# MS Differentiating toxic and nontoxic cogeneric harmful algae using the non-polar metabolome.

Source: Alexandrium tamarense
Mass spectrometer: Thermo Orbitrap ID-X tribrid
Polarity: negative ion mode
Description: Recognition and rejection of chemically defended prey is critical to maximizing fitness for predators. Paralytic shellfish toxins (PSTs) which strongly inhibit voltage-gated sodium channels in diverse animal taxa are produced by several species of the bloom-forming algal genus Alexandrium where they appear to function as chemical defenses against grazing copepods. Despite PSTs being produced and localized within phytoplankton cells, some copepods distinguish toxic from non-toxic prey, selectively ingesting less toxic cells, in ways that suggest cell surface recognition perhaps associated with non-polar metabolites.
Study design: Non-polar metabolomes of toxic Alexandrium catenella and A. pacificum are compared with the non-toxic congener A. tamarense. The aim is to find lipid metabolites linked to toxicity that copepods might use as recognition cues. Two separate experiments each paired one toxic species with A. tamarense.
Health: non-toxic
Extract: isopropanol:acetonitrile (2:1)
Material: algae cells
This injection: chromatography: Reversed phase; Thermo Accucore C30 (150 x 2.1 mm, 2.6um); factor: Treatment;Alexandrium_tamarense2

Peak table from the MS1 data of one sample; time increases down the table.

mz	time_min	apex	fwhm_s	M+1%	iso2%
573.400	1.84	1.6e5	5	-	-
527.360	1.85	1.2e6	12	-	-
553.376	1.85	1.1e6	35	47	-
495.334	1.85	8.0e5	42	32	-
412.315	1.85	7.9e5	19	-	-
712.947	1.85	6.6e5	8	-	-
613.395	1.85	5.1e5	32	-	-
707.470	1.85	3.9e5	4	64	-
695.437	1.85	3.1e5	24	57	-
351.254	1.85	3.0e5	7	-	-
423.236	1.85	2.7e5	3	-	-
653.390	1.85	2.7e5	40	-	-
458.357	1.85	2.5e5	14	-	-
737.448	1.85	2.4e5	9	-	-
607.385	1.85	2.4e5	14	-	-
697.417	1.85	2.3e5	57	-	-
517.331	1.85	2.1e5	5	-	-
709.417	1.85	2.0e5	7	-	-
693.422	1.85	1.8e5	14	-	-
580.393	1.85	1.7e5	4	-	-
627.411	1.86	6.9e5	29	-	-
529.376	1.86	3.3e5	12	-	-
667.406	1.86	3.2e5	18	-	-
395.244	1.86	3.0e5	5	-	-
623.380	1.86	2.6e5	51	-	-
641.336	1.86	2.5e5	10	-	-
769.475	1.86	2.0e5	16	-	-
583.294	1.86	1.9e5	15	-	-
579.353	1.86	1.9e5	24	-	-
685.179	1.87	1.3e6	6	49	-
539.360	1.87	1.0e6	28	34	-
551.360	1.87	3.8e5	31	-	-
627.320	1.87	2.8e5	12	-	-
643.406	1.87	2.5e5	8	-	-
669.331	1.87	1.9e5	6	-	-
457.354	1.88	6.8e5	18	-	-
555.353	1.88	6.0e5	52	-	-
557.369	1.88	5.0e5	28	-	-
525.254	1.88	3.5e5	9	-	-
641.390	1.88	3.3e5	28	-	-
639.320	1.88	2.5e5	8	-	-
733.394	1.88	2.2e5	6	-	-
156.981	1.88	2.1e5	9	-	-
487.365	1.88	2.1e5	15	-	-
611.325	1.88	2.1e5	10	-	-
597.310	1.88	2.0e5	10	-	-
410.336	1.88	1.9e5	5	-	-
743.459	1.88	1.8e5	20	-	-
781.475	1.88	1.8e5	12	-	-
524.337	1.88	1.6e5	4	-	-
528.364	1.89	3.7e5	18	-	-
513.065	1.89	3.3e5	6	-	-
866.568	1.89	2.9e5	4	79	-
711.432	1.89	2.8e5	25	-	-
395.153	1.89	2.8e5	5	-	-
474.344	1.89	2.4e5	3	-	-
697.362	1.89	1.8e5	10	-	-
537.184	1.90	1.1e6	4	-	-
413.177	1.90	1.1e6	4	22	42
461.268	1.90	8.8e5	6	26	34
869.548	1.90	6.5e5	6	60	-
440.196	1.90	4.2e5	4	-	-
919.414	1.90	2.7e5	3	62	-
687.176	1.90	2.3e5	3	-	-
539.269	1.90	2.1e5	4	-	-
491.194	1.91	8.0e5	5	23	-
1001.387	1.91	5.7e5	4	76	-
478.127	1.91	3.0e5	5	-	-
475.132	1.91	2.4e5	4	-	-
823.543	1.92	6.2e5	7	-	-
609.328	1.92	4.8e5	6	44	-
385.332	1.92	3.7e5	6	-	-
803.535	1.92	2.7e5	5	-	-
715.413	1.92	1.9e5	3	-	-
449.222	1.92	1.7e5	4	-	-
307.195	1.93	4.7e5	6	-	-
367.231	1.93	4.4e5	3	-	-
536.345	1.93	2.8e5	5	-	-
483.274	1.93	2.0e5	2	-	-
337.205	1.93	1.2e6	4	17	-
172.830	1.93	5.5e5	3	-	-
765.535	1.93	2.5e5	3	-	-
327.290	1.93	2.1e5	4	-	-
1293.371	1.93	1.9e5	3	-	-
170.833	1.94	7.6e5	3	-	-
382.304	1.94	6.3e5	9	-	-
445.273	1.94	4.9e5	7	-	-
824.546	1.94	3.0e5	6	-	-
174.829	1.94	2.3e5	2	-	-
822.440	1.95	8.0e5	6	-	-
373.111	1.95	6.7e5	3	-	-
897.372	1.95	5.9e5	3	-	-
449.328	1.95	3.1e5	16	-	-
264.161	1.95	2.8e5	6	-	-
585.310	1.95	2.0e5	10	-	-
273.187	1.96	1.2e6	5	23	-
898.375	1.96	5.4e5	3	-	-
463.238	1.96	3.9e5	6	-	-
699.379	1.96	2.0e5	4	-	-
456.342	1.97	4.0e5	46	-	-
305.179	1.97	3.9e5	7	-	-
1158.551	1.97	3.1e5	2	106	-
417.211	1.97	2.2e5	3	-	-
503.315	1.97	2.1e5	11	-	-
683.437	1.98	4.9e5	30	49	-
477.254	1.98	3.6e5	4	-	-
588.375	1.98	3.3e5	4	-	-
173.435	1.98	3.0e5	27	-	-
539.321	1.98	2.7e5	6	-	-
480.342	1.98	1.8e5	4	-	-
729.479	1.98	1.7e5	7	-	-
509.290	1.99	3.3e5	5	-	-
828.567	1.99	3.2e5	4	-	-
393.301	1.99	2.9e5	9	-	-
559.327	1.99	1.6e5	4	-	-
716.393	2.00	8.0e5	3	59	-
1513.099	2.00	2.8e5	2	104	-
725.448	2.00	2.6e5	29	-	-
823.443	2.00	2.6e5	6	-	-
526.334	2.00	2.5e5	4	-	-
337.275	2.00	1.9e5	9	-	-
1164.721	2.01	1.0e6	4	77	32
524.337	2.01	9.1e5	5	-	-
427.334	2.01	4.3e5	7	-	-
315.218	2.01	4.2e5	4	-	-
628.414	2.01	2.6e5	18	-	-
523.348	2.01	2.3e5	6	-	-
501.381	2.01	2.1e5	14	-	-
762.944	2.02	1.2e6	5	13	-
609.400	2.02	6.9e5	29	-	-
602.352	2.02	6.4e5	6	32	-
543.392	2.02	4.3e5	26	-	-
429.286	2.02	3.0e5	6	-	-
709.384	2.03	7.7e5	6	30	-
629.348	2.03	3.6e5	7	40	-
381.232	2.03	2.8e5	6	-	-
1305.710	2.03	2.2e5	2	120	-
459.289	2.03	1.7e5	4	-	-
421.260	2.03	1.7e5	4	-	-
333.220	2.04	2.7e5	4	-	-
594.386	2.04	7.3e5	4	-	-
491.269	2.04	5.1e5	3	-	-
508.374	2.04	2.6e5	11	-	-
769.474	2.04	2.3e5	6	-	-
754.519	2.04	2.1e5	6	-	-
285.244	2.05	1.1e6	3	-	-
470.358	2.05	8.5e5	9	-	-
463.344	2.05	4.8e5	4	-	-
505.303	2.05	4.3e5	4	-	-
665.427	2.05	3.7e5	25	-	-
727.464	2.05	3.1e5	22	-	-
586.404	2.05	2.4e5	18	-	-
566.378	2.05	1.8e5	12	-	-
564.398	2.05	1.8e5	4	-	-
618.386	2.06	4.0e5	7	-	-
642.430	2.06	3.0e5	13	-	-
621.401	2.06	3.0e5	22	-	-
485.377	2.06	2.3e5	8	-	-
329.233	2.07	3.5e5	5	-	-
734.186	2.07	2.6e5	3	-	-
743.495	2.07	2.1e5	7	-	-
809.506	2.07	1.9e5	7	-	-
544.395	2.07	1.6e5	9	-	-
440.347	2.08	1.3e6	14	-	-
375.127	2.08	8.5e5	4	-	-
541.249	2.08	6.9e5	3	-	-
425.258	2.08	5.9e5	3	-	-
468.342	2.08	5.7e5	35	-	-
560.380	2.08	4.8e5	4	-	-
383.328	2.08	3.9e5	4	-	-
613.341	2.08	3.1e5	5	-	-
583.294	2.08	2.3e5	3	-	-
781.474	2.08	2.1e5	3	-	-
714.488	2.08	1.9e5	7	-	-
381.247	2.09	1.1e6	7	26	-
341.306	2.09	7.2e5	6	-	-
585.400	2.09	6.3e5	22	-	-
275.202	2.09	4.6e5	4	-	-
469.285	2.09	4.4e5	3	-	-
475.320	2.09	4.3e5	4	-	-
367.231	2.09	4.0e5	7	-	-
670.418	2.09	2.9e5	5	-	-
562.359	2.09	2.7e5	4	-	-
351.221	2.10	9.7e5	4	-	-
699.195	2.10	9.6e5	3	38	-
401.164	2.10	8.8e5	3	-	-
505.285	2.10	7.9e5	4	-	-
493.354	2.10	7.4e5	15	36	-
497.258	2.10	7.0e5	3	-	-
790.511	2.10	4.6e5	3	77	-
614.435	2.10	4.1e5	13	-	-
489.336	2.10	4.0e5	5	-	-
538.316	2.10	3.4e5	3	-	-
525.344	2.10	3.3e5	13	-	-
156.981	2.10	2.6e5	4	-	-
377.237	2.11	5.9e5	6	-	-
571.385	2.11	5.9e5	35	-	-
611.469	2.11	5.1e5	2	-	-
447.325	2.11	3.8e5	3	-	-
461.304	2.11	2.3e5	10	-	-
